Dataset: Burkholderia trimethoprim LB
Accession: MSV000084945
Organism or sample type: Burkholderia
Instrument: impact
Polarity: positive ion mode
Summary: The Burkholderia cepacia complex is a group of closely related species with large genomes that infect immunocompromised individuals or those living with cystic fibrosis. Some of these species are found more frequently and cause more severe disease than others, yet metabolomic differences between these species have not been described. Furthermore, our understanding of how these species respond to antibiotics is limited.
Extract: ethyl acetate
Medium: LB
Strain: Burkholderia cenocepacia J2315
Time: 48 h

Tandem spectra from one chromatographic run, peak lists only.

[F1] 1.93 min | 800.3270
280.0964 100
281.1004 7
345.0756 17
363.0865 10
410.1540 11
410.6564 6
540.2114 29
540.7145 16
541.2114 8
605.1905 7

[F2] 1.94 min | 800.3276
280.0960 100
281.0989 7
283.1052 3
345.0748 17
363.0856 9
410.1536 7
540.2114 16
540.7144 13
541.2102 6
605.1914 4

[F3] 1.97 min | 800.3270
280.0965 100
281.0989 7
345.0751 17
363.0855 8
410.1541 10
410.6567 4
540.2131 24
540.7122 17
541.2141 7
605.1910 6

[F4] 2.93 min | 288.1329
123.0654 58
130.0639 15
229.1071 17
230.1149 38
233.1021 19
245.1024 46
247.1179 9
257.1024 31
261.0973 100
275.1130 56

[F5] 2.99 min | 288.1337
123.0657 58
201.1126 11
229.1075 22
230.1152 44
233.1022 19
245.1024 45
247.1173 14
257.1020 41
261.0974 100
275.1132 68

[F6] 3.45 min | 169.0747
115.0533 15
169.0749 100

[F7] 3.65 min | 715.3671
295.0957 77
296.0992 12
313.1061 100
314.1107 15
331.1170 71
332.1187 9
505.2324 69
506.2365 21
523.2437 29
524.2457 9

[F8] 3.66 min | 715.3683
295.0952 74
296.1000 10
313.1069 100
314.1108 11
331.1174 59
332.1206 12
505.2320 66
506.2338 17
523.2423 26
524.2448 8

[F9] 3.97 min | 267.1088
247.1077 5
256.1137 12
256.6165 4
267.1094 100

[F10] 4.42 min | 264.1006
91.0531 8
118.0398 7
160.0510 7
169.0563 9
190.0563 7
199.0623 10
245.1283 7
264.1006 100

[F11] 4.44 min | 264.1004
120.0801 7
160.0511 7
169.0576 9
264.1008 100

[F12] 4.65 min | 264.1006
91.0531 13
138.0566 6
142.0401 6
160.0506 12
169.0565 9
182.0493 8
199.0604 11
245.1269 8
262.0968 18
264.1010 100

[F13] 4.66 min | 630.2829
245.1289 3
264.1008 100
265.1035 6
347.1063 2
386.1609 27
386.6630 11
387.1649 3
389.1708 3
508.2206 2
508.7220 2

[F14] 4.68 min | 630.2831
245.1279 5
264.1010 100
265.1031 6
266.0968 2
386.1615 27
386.6633 13
387.1656 4
389.1705 3
508.2224 2
508.7237 1

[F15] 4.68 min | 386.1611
120.0801 8
140.0678 3
160.0511 3
228.0800 4
245.1283 8
264.1010 100
265.1043 8
283.0754 12
301.0845 12
319.0947 8

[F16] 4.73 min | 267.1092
123.1156 2
134.0451 37
165.0220 10
167.0253 4
182.0486 100
183.0515 10
184.0449 5
231.0699 3
248.0956 7
267.1097 69

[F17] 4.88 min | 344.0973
106.9970 15
139.0836 71
196.0936 18
335.0914 24
344.0974 100

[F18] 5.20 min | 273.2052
79.0538 11
81.0692 73
84.0800 30
95.0847 23
123.1163 100
124.1197 13
162.0550 18
194.1163 18
222.1124 9
273.2066 18

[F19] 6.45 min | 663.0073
243.9927 10
286.0016 71
287.0044 9
287.9975 7
313.9969 52
315.0010 7
315.9922 6
332.0074 100
333.0098 16
334.0031 11

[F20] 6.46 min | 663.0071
243.9913 14
271.9863 7
286.0021 85
287.0040 10
287.9975 8
313.9973 67
314.9996 10
332.0074 100
333.0099 14
334.0056 10

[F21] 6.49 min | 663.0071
130.0641 11
243.9908 10
286.0017 88
287.0051 12
287.9999 9
313.9970 24
332.0072 100
333.0094 12
334.0042 12
334.1552 5

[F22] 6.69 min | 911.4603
798.3789 4
911.4630 100

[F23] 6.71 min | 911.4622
798.3796 4
911.4628 100

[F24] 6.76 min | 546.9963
184.9953 3
198.0031 4
227.0046 3
229.1535 9
230.9832 3
231.9916 30
232.9940 3
274.0020 100
275.0057 14
275.9991 9

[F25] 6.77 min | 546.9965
198.0034 4
227.0074 3
229.1535 4
230.9845 3
231.9911 29
232.9938 3
233.9865 3
274.0018 100
275.0043 10
275.9981 11

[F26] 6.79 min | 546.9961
184.9953 5
198.0037 4
227.0071 3
230.9832 3
231.9909 34
232.9930 4
233.9879 4
274.0018 100
275.0041 11
275.9978 9

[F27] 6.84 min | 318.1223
271.9865 5
300.1130 100
301.1156 22
318.1232 66

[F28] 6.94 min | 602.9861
240.9681 1
255.9909 78
256.9948 8
257.9866 8
283.9857 3
301.9967 100
303.0000 12
303.9938 9
304.9904 1

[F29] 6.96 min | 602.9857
255.9912 88
256.9937 10
257.9879 8
283.9867 3
301.9967 100
302.9993 13
303.9929 12
304.9913 2

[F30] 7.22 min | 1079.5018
251.1359 5
420.1505 1
438.1625 2
533.2374 12
534.2377 3
551.2471 100
552.2499 28
553.2531 4
1079.5032 33

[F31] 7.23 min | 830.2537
227.1168 24
229.1539 18
255.1119 100
255.9908 16
256.1154 15
283.1067 46
301.9961 17
380.1611 10
511.2534 44
512.2573 12

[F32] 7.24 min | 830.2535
227.1175 25
229.1542 21
255.1123 100
255.9917 16
256.1153 14
283.1076 47
301.9973 16
380.1604 12
511.2555 44
512.2581 14

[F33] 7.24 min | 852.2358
251.1350 11
305.0907 2
323.1017 3
420.1527 4
438.1628 9
533.2374 14
534.2401 5
551.2474 100
552.2510 27
553.2539 5

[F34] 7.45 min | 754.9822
255.9915 6
283.9875 3
301.9958 2
311.9813 11
329.9916 100
330.9946 16
331.9889 10
377.9952 3

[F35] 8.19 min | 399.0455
235.9825 100
236.9855 11
237.9798 8
263.9770 15
266.1276 15
281.9884 28
282.9907 5
294.1218 5
381.0352 7
399.0458 15

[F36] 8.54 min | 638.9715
262.9543 10
272.9931 2
276.9721 2
277.9787 37
278.9814 5
279.9738 4
319.9892 100
320.9916 12
321.9856 13

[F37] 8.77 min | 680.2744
70.0646 16
183.1495 3
229.1538 100
230.1575 12
277.0634 31
278.0684 5
305.0587 6
680.2726 6

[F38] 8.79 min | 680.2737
70.0641 13
183.1487 2
208.0069 2
229.1539 100
230.1579 9
277.0632 36
278.0655 6
305.0586 7
680.2778 6

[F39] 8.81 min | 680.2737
70.0645 18
183.1478 3
229.1539 100
230.1573 11
277.0630 46
278.0660 6
305.0581 6
452.1276 2
680.2736 5

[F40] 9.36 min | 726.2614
70.0644 12
183.1488 3
229.1541 100
230.1558 11
323.0512 33
324.0534 5
351.0465 3
726.2597 6

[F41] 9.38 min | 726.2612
70.0644 14
183.1485 3
229.1543 100
230.1574 11
253.9944 2
323.0520 35
324.0550 6
325.0482 2
351.0458 3
726.2616 7

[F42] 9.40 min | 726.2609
70.0645 13
183.1497 2
229.1541 100
230.1571 13
323.0519 37
324.0538 6
325.0496 2
351.0472 4
498.1156 2
726.2627 7

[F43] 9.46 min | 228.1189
140.0375 18
158.0488 11
192.0898 15
208.1074 25
209.1004 12
217.1128 100
226.1194 10

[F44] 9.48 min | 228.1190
140.0373 13
158.0480 14
163.0177 10
208.1076 28
217.1123 100
226.1172 8

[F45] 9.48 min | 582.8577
376.2574 7
395.2318 100
395.7348 46
396.2354 14
404.2380 57
404.7391 30
405.2418 9
582.8594 70

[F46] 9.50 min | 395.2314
217.1138 7
275.1751 21
292.2027 8
293.1879 7
302.1857 51
303.1886 11
376.2592 81
377.2619 37
378.2646 7
395.2322 100

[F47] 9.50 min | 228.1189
140.0375 12
158.0486 10
208.1073 34
209.0990 10
217.1129 100
226.1176 9

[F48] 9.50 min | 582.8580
376.2607 5
395.2326 100
395.7336 45
396.2348 11
396.7344 3
397.2298 3
404.2383 60
404.7405 29
405.2409 8
582.8586 67

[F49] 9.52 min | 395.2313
217.1131 7
275.1751 22
292.2016 8
293.1859 8
302.1861 50
303.1881 10
376.2593 87
377.2628 33
378.2651 4
395.2324 100

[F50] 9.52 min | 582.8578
376.2578 4
395.2324 100
395.7341 47
396.2360 14
396.7349 3
404.2384 55
404.7393 32
405.2402 9
582.8583 65

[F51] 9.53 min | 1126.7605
376.2589 100
377.2619 21
378.2656 3
394.2706 3
751.5101 22
752.5141 10
753.5173 2

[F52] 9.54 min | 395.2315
209.1266 6
217.1128 7
275.1743 20
292.2016 8
293.1862 10
302.1855 51
303.1896 11
376.2588 77
377.2627 33
395.2323 100

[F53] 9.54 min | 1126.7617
376.2588 100
377.2621 21
378.2647 2
394.2703 3
751.5106 21
752.5134 10
753.5164 2

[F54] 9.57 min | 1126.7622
376.2592 100
377.2627 21
378.2652 2
394.2708 3
751.5114 21
752.5143 9
753.5175 2

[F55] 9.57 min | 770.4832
376.2596 16
377.2626 5
393.2860 8
395.2328 14
395.7340 6
398.2413 100
399.2440 16
404.2383 8
582.8584 11
583.3604 9

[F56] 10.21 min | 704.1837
119.0851 6
289.9794 100
290.9824 14
291.9745 15
415.2126 3
563.5034 5

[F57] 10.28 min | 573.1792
83.0485 5
91.0533 27
119.0849 100
120.0878 8
377.0550 16
455.1030 7
476.3080 4
495.1328 9
573.1799 47

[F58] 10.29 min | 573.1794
83.0485 6
91.0537 26
119.0848 100
120.0886 11
163.0161 4
260.9914 5
377.0547 15
455.1006 10
495.1319 9
573.1808 46

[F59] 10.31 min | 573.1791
83.0485 4
91.0537 31
92.0581 3
119.0849 100
120.0882 7
260.9929 4
377.0553 13
455.1014 8
495.1317 6
573.1794 33

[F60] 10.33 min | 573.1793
83.0488 4
91.0535 29
119.0848 100
120.0882 7
163.0137 4
377.0529 13
455.1019 9
495.1313 10
573.1788 45
